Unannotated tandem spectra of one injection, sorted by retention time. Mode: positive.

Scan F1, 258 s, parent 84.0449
56.0501(188),84.0449(1000)

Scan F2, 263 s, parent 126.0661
56.9655(177),71.9525(26),84.0561(21),84.9602(1000),102.9706(164)
120.9809(38)

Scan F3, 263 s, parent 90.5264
56.9654(1000),70.0132(48),72.9377(33),74.9760(13),79.0184(105)
88.0236(18)

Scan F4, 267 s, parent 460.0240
101.0087(83),119.0191(122),131.0190(112),140.0555(143),142.0714(62)
158.0662(77),162.9911(55),168.0452(95),184.0404(73),186.0433(279)
200.0172(60),204.0538(554),217.0376(91),218.0278(984),220.0486(87)
228.0536(67),236.0258(149),244.0488(116),256.0486(68),260.0259(57)
262.0591(1000),278.0362(77),280.9991(58),316.0823(52),346.0801(75)
362.0568(71),364.0908(94),380.0809(590)

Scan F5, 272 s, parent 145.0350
56.9655(29),60.9871(137),62.9297(50),71.0497(17),72.0450(10)
75.0267(124),78.9976(145),80.9933(18),85.0290(33),86.0606(12)
93.0371(222),97.0080(319),99.0036(36),99.0445(44),104.0090(32)
121.9664(44),122.0195(1000),127.0393(11),145.0352(17)

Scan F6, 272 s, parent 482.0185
55.0549(284),71.9908(82),104.9925(203),114.0374(85),119.0527(58)
120.9697(43),121.0078(34),142.9385(1000),144.9909(206),154.0277(31)
165.0135(81),165.9674(35),165.9723(32),181.0271(121),194.0230(65)
199.0380(312),200.0170(91),208.0382(89),240.0102(553),241.0118(195)
273.0007(33),273.1689(33),282.9886(51),319.9667(32),336.9625(42)
337.9776(83),364.0458(47),382.0569(235)

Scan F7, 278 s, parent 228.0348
55.0185(45),55.9350(51),68.9827(173),72.9378(26),78.9976(52)
86.9932(394),90.9481(37),97.0080(153),98.9931(50),105.0036(768)
113.0085(31),117.0035(94),123.0139(93),128.9509(26),131.0190(147)
133.0076(60),149.0024(48),159.0137(133),163.9400(66),168.9977(29)
176.9974(121),177.0242(100),181.9505(31),187.0087(1000),195.0078(61)
204.9922(104),205.0191(552),223.0027(124)

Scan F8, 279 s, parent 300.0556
55.9350(30),85.0289(25),90.9482(29),91.0547(23),113.0086(146)
118.0653(32),120.0445(23),131.0190(1000),133.0345(91),138.0549(33)
143.0190(25),149.0295(198),150.0551(42),151.0452(26),159.0139(32)
162.0548(34),177.0243(207),180.0654(27),185.0294(48),195.0345(42)
203.0403(22),213.0242(241),215.0398(43),217.9504(30),231.0347(63)
241.0190(143),259.0296(756),277.0401(176)

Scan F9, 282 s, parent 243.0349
53.0029(213),55.0187(61),55.9351(136),56.9655(105),60.9871(218)
69.0705(49),70.0657(56),72.9378(146),78.9975(301),80.9933(133)
89.9404(62),90.9482(76),97.0080(510),99.0037(752),122.0194(511)
125.0189(62),135.0034(54),138.1334(47),145.9663(47),149.0025(52)
149.9612(85),150.9982(524),174.0141(60),177.0140(51),178.9931(726)
197.0037(292),202.0090(422),220.0196(1000)

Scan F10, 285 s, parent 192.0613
56.9654(98),64.9280(27),68.9827(153),82.0143(115),86.9932(345)
98.9757(340),100.0247(408),104.0128(23),105.0036(359),110.0090(64)
112.0760(24),116.9861(128),117.9661(30),118.0350(107),119.0179(69)
123.0141(31),123.9644(109),128.0194(1000),132.9029(25),134.9963(34)
140.0412(25),146.0298(183),149.0464(22),151.0351(31),158.9965(138)
169.0347(135),177.0070(59),188.0984(21)

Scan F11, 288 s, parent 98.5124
51.9442(13),51.9915(13),55.9350(43),56.0501(42),56.9654(19)
65.0879(12),70.0657(30),72.0449(13),72.9377(340),77.9993(451)
87.0045(1000),90.9482(176),96.0098(35)

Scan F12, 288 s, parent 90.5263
55.2815(17),56.2866(21),56.9655(1000),58.5052(132),63.7414(19)
66.3079(19),67.5105(247),70.0132(55),70.1267(18),76.5157(44)
79.0184(90),80.1507(23),85.5421(20),87.5115(18)

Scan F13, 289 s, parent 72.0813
53.0392(7),55.0185(10),55.0549(434),56.0502(10),57.0580(156)
72.0814(1000)

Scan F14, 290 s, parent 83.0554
53.0029(604),56.0501(1000),65.0975(138),70.0063(123)

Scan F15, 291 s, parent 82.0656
53.0029(574),53.9982(125),55.0549(72),56.9655(32),62.0245(207)
71.0297(1000),78.0265(22),80.0350(46),82.0656(130)

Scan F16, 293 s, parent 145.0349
60.9871(173),62.9297(38),75.0267(50),78.9976(179),80.9931(19)
93.0370(78),97.0080(249),99.0036(23),104.0090(23),121.9663(49)
122.0194(1000),145.0353(17)

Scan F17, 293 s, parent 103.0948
52.9034(29),56.9655(91),58.9614(128),60.0450(1000),61.0113(135)
61.0403(347),61.0824(33),62.0245(48),71.0297(194),80.0165(102)
80.0350(201),82.0143(188),84.9603(50),85.0845(63),86.0323(51)
98.8710(28),100.0247(366),101.0252(26),103.0950(34)

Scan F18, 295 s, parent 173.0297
56.9655(29),60.9871(69),67.0548(12),72.9377(17),75.0267(16)
78.9976(90),80.9932(60),81.0705(13),85.0653(11),90.9037(176)
93.0370(21),97.0080(135),98.9758(30),99.0037(494),104.0089(33)
109.1014(16),113.9639(11),116.9860(12),122.0194(1000),126.9982(20)
131.9299(38),131.9742(18),132.0036(194),145.0351(11),149.9403(76)
150.0142(855),158.9962(11),173.0299(25)

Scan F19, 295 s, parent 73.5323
52.6923(182),52.9810(175),54.0794(166),55.1827(180),56.0502(1000)
56.0582(709),57.0342(204),58.0775(198),58.5288(237),60.0943(213)
63.8214(244)

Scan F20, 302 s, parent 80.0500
53.0029(514),53.9981(109),67.0048(33),67.9899(86),80.0500(1000)

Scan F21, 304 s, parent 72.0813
53.0393(11),55.0185(7),55.0549(447),56.0501(12),57.0580(180)
72.0814(1000)

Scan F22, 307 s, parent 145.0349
60.9871(145),62.9297(48),75.0266(83),78.9976(172),80.9933(20)
84.9601(20),89.0391(12),93.0370(112),97.0080(298),99.0036(31)
104.0090(38),121.9663(56),122.0194(1000),145.0353(19)

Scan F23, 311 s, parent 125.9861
56.9655(166),71.9525(33),80.0500(10),84.0562(41),84.9603(1000)
85.0515(28),96.0715(12),97.0748(110),98.0870(19),99.0630(42)
99.0904(127),100.0664(44),101.0697(22),102.9707(195),104.9083(13)
108.0447(26),109.0747(865),120.9811(61),124.0857(13)

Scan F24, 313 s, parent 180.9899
53.9398(43),54.9476(499),56.9655(370),57.9355(58),60.9872(43)
67.0549(39),70.9424(356),78.9977(111),79.0548(52),84.9603(53)
88.9528(133),91.0548(45),93.0704(45),97.0081(522),97.9918(49)
98.9757(91),111.9687(1000),116.9722(120),116.9861(75),117.0227(41)
121.1015(40),125.0600(43),129.9791(376),135.0331(94),139.0347(79)
139.9632(169),157.9739(192),163.1116(64)

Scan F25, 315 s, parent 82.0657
53.0029(1000),53.9982(124),54.0108(85),55.9262(46),58.0636(43)
62.0244(67),67.9899(244),71.0297(262),82.0657(149)

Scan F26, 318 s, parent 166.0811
56.9655(70),79.0548(11),80.0581(13),84.9603(1000),92.0581(12)
94.0737(23),102.9706(69),103.0546(30),104.0579(179),108.0527(11)
120.0810(111),121.0843(793),125.9864(29),132.0526(18),143.9969(14)
150.0631(10)

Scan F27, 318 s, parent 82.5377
52.9824(16),53.0029(184),53.9981(18),55.0549(57),62.0245(214)
71.0297(1000),72.0319(16),77.8876(18),80.0349(27),81.0060(14)

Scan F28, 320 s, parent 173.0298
56.9654(16),60.9871(65),67.0549(16),72.9377(10),78.9975(97)
80.9932(68),81.0705(15),90.9036(120),93.0371(16),97.0080(165)
99.0037(534),104.0090(40),108.9140(10),109.0745(11),109.1016(17)
110.0780(12),122.0194(1000),126.1009(29),127.1043(43),131.9297(29)
131.9744(22),132.0036(186),145.0350(21),149.9403(65),149.9849(10)
150.0142(878),173.0302(28)

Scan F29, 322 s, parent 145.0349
60.9871(157),62.9297(42),75.0267(43),78.9976(189),80.9931(20)
93.0371(54),97.0080(269),99.0036(37),104.0088(24),121.9663(61)
122.0194(1000),145.0351(22)

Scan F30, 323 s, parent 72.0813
53.0392(13),55.0549(441),56.0501(11),57.0580(154),72.0814(1000)

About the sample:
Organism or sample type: Arabidopsis thaliana
Mass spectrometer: Q Exactive
Extract: methanol-water (1:1)
Treatment: wounding
Material: leaves
Time: 6 h after wounding
Genotype: wild type (Col)
Setting: ambient light
Method: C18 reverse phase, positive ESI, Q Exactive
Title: Athaliana WT mutant 0-6h positive mode
